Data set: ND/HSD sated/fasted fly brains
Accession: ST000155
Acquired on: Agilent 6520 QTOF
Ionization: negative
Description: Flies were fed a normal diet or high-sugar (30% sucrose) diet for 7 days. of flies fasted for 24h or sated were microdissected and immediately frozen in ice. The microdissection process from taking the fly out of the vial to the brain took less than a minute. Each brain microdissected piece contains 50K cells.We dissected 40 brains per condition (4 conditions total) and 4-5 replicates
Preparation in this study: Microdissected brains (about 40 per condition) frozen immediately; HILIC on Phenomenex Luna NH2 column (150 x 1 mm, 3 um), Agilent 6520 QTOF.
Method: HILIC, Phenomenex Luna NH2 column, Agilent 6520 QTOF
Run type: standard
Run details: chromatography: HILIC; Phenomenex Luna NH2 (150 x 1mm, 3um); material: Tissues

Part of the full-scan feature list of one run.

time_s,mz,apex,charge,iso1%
983,186.974,7.0e2,-,-
984,371.866,7.8e2,-,-
984,129.091,6.1e2,-,-
984,397.863,5.6e2,-,-
985,1000.929,1.3e3,-,-
985,414.866,6.0e2,-,-
985,155.060,5.5e2,-,-
985,272.882,5.3e2,-,-
986,268.901,9.5e2,-,-
986,372.869,5.5e2,-,-
987,312.900,1.1e3,-,-
987,176.044,9.8e2,-,-
988,290.906,8.0e2,-,-
988,325.019,7.1e2,-,-
988,173.077,6.4e2,-,-
989,338.896,8.8e2,-,-
989,285.046,6.4e2,-,-
989,371.871,6.3e2,-,-
989,395.866,5.9e2,-,-
989,140.936,5.7e2,-,-
989,348.873,5.5e2,-,-
989,174.059,5.4e2,-,-
990,337.898,1.2e3,-,-
990,171.138,9.6e2,-,-
990,209.931,7.6e2,-,-
990,259.917,5.9e2,-,-
990,98.953,5.5e2,-,-
991,208.069,6.1e2,-,-
991,199.171,5.4e2,-,-
991,216.911,5.4e2,-,-
992,120.037,5.4e2,-,-
996,354.852,5.5e2,-,-
997,235.926,6.9e2,-,-
998,1030.011,1.1e3,-,-
998,691.973,1.1e3,-,-
998,956.975,1.1e3,-,-
998,984.001,7.4e2,-,-
999,289.908,8.0e2,-,-
1002,194.934,1.1e3,-,-
1002,248.870,6.7e2,-,-
1002,233.060,6.3e2,-,-
1002,186.971,6.0e2,-,-
1004,199.168,5.9e2,-,-
1004,313.918,5.3e2,-,-
1005,176.044,7.9e2,-,-
1006,171.138,9.1e2,-,-
1006,414.867,5.8e2,-,-
1007,247.044,5.6e2,-,-
1008,444.862,7.3e2,-,-
1009,1041.047,7.8e2,-,-
1011,283.263,8.0e2,-,-
1011,212.919,6.2e2,-,-
1012,140.937,5.3e2,-,-
1014,367.884,7.2e2,-,-
1014,456.834,6.1e2,-,-
1014,235.182,5.3e2,-,-
1015,311.902,1.2e3,-,-
1015,372.867,6.9e2,-,-
1015,141.020,6.3e2,-,-
1015,173.074,6.2e2,-,-
1016,440.873,9.9e2,-,-
1016,176.978,5.5e2,-,-
1017,442.866,1.3e3,-,-
1017,220.885,6.1e2,-,-
1018,194.937,1.3e3,-,-
1018,259.921,7.5e2,-,-
1020,143.107,1.0e3,-,-
1020,289.908,9.3e2,-,-
1020,380.905,6.9e2,-,-
1021,578.818,6.8e2,-,-
1021,143.109,6.8e2,-,-
1022,260.920,5.8e2,-,-
1023,354.856,7.6e2,-,-
1023,476.836,5.3e2,-,-
1024,194.903,8.1e2,-,-
1024,235.920,6.8e2,-,-
1024,173.078,6.1e2,-,-
1025,98.951,6.9e2,-,-
1025,444.864,6.7e2,-,-
1026,691.977,7.0e2,-,-
1027,983.991,6.7e2,-,-
1027,807.987,6.0e2,-,-
1027,174.060,5.3e2,-,-
1028,398.862,7.6e2,-,-
1028,372.867,5.5e2,-,-
1030,1000.925,1.1e3,-,-
1031,116.962,1.1e3,-,-
1031,272.884,7.1e2,-,-
1032,365.889,1.0e3,-,-
1032,289.908,6.8e2,-,-
1033,171.139,8.8e2,-,-
1034,490.800,7.0e2,-,-
1034,134.971,6.2e2,-,-
1036,233.060,7.7e2,-,-
1036,354.850,5.9e2,-,-
1037,212.913,6.5e2,-,-
1038,268.902,7.8e2,-,-
1039,1000.930,1.2e3,-,-
1039,155.061,5.8e2,-,-
1040,165.020,6.4e2,-,-
1040,137.936,6.0e2,-,-
1041,152.931,1.0e3,-,-
1041,173.078,6.4e2,-,-
1041,208.067,6.4e2,-,-
1041,444.866,5.3e2,-,-
1042,442.867,1.1e3,-,-
1042,552.807,5.7e2,-,-
1043,398.867,8.4e2,-,-
1044,430.834,8.1e2,-,-
1044,94.981,6.6e2,-,-
1045,270.886,1.3e3,-,-
1045,209.934,9.2e2,-,-
1045,490.805,6.5e2,-,-
1045,984.002,5.9e2,-,-
1046,691.975,1.0e3,-,-
1047,194.934,1.2e3,-,-
1047,289.908,1.1e3,-,-
1047,372.864,7.0e2,-,-
1048,235.923,5.6e2,-,-
1050,176.928,5.4e2,-,-
1052,439.875,7.3e2,-,-
1053,173.074,5.9e2,-,-
1054,268.900,6.4e2,-,-
1054,807.986,6.3e2,-,-
1055,120.039,5.4e2,-,-
1056,283.264,7.3e2,-,-
1057,270.889,1.1e3,-,-
1058,430.831,8.6e2,1,38
1058,212.918,8.4e2,-,-
1058,983.994,6.1e2,-,-
1058,444.861,5.5e2,-,-
1059,365.889,7.9e2,-,-
1060,150.935,1.3e3,-,-
1060,430.837,1.0e3,-,-
1060,318.887,7.4e2,-,-
1060,416.269,5.5e2,-,-
1061,594.773,7.1e2,-,-
1062,476.840,1.2e3,-,-
1062,115.077,6.3e2,-,-
1063,353.856,5.8e2,-,-
1064,270.931,6.3e2,-,-
1065,270.884,1.2e3,-,-
1067,354.855,6.9e2,-,-
1067,171.140,6.2e2,-,-
1067,198.955,5.8e2,-,-
1068,439.874,6.9e2,-,-
1068,458.832,6.5e2,-,-
1068,638.782,6.0e2,-,-
1069,807.996,7.7e2,-,-
1069,706.994,5.4e2,-,-
1070,318.891,5.3e2,-,-
1072,455.829,5.8e2,-,-
1072,173.079,5.7e2,-,-
1073,176.047,7.8e2,-,-
1074,194.936,1.2e3,-,-
1074,212.920,5.6e2,-,-
1077,552.818,7.7e2,-,-
1077,115.079,6.5e2,-,-
1077,457.835,6.3e2,-,-
1080,435.085,9.4e2,-,-
1082,380.904,6.8e2,-,-
1082,318.886,6.6e2,-,-
1082,176.929,5.4e2,-,-
1083,270.888,7.7e2,-,-
1083,517.853,7.0e2,-,-
1083,260.921,6.0e2,-,-
1083,134.973,5.3e2,-,-
1085,371.866,8.8e2,-,-
1086,354.859,7.3e2,-,-
1086,120.038,6.1e2,-,-
1088,416.879,5.4e2,-,-
1089,259.921,9.0e2,-,-
1089,330.915,5.4e2,-,-
1091,209.932,5.7e2,-,-
1091,174.057,5.5e2,-,-
1092,115.076,5.8e2,-,-
1093,439.877,8.9e2,-,-
1093,415.876,7.9e2,-,-
1093,192.902,7.1e2,-,-
1093,138.941,7.0e2,-,-
1093,137.937,5.9e2,-,-
1093,318.891,5.7e2,-,-
1094,255.233,1.3e3,-,-
1094,455.836,7.3e2,-,-
1095,365.889,7.7e2,-,-
1095,165.021,5.8e2,-,-
1096,554.817,6.4e2,-,-
1096,477.836,5.3e2,-,-
1097,152.933,7.5e2,-,-
1097,192.905,7.1e2,-,-
1098,143.107,8.4e2,-,-
1098,283.262,8.1e2,-,-
1098,314.900,7.9e2,-,-
1098,520.841,5.8e2,-,-
1100,413.873,6.3e2,-,-
1102,432.833,5.4e2,-,-
1103,313.906,5.9e2,-,-
1103,613.790,5.7e2,-,-
1103,554.813,5.3e2,-,-
1104,209.934,7.9e2,-,-
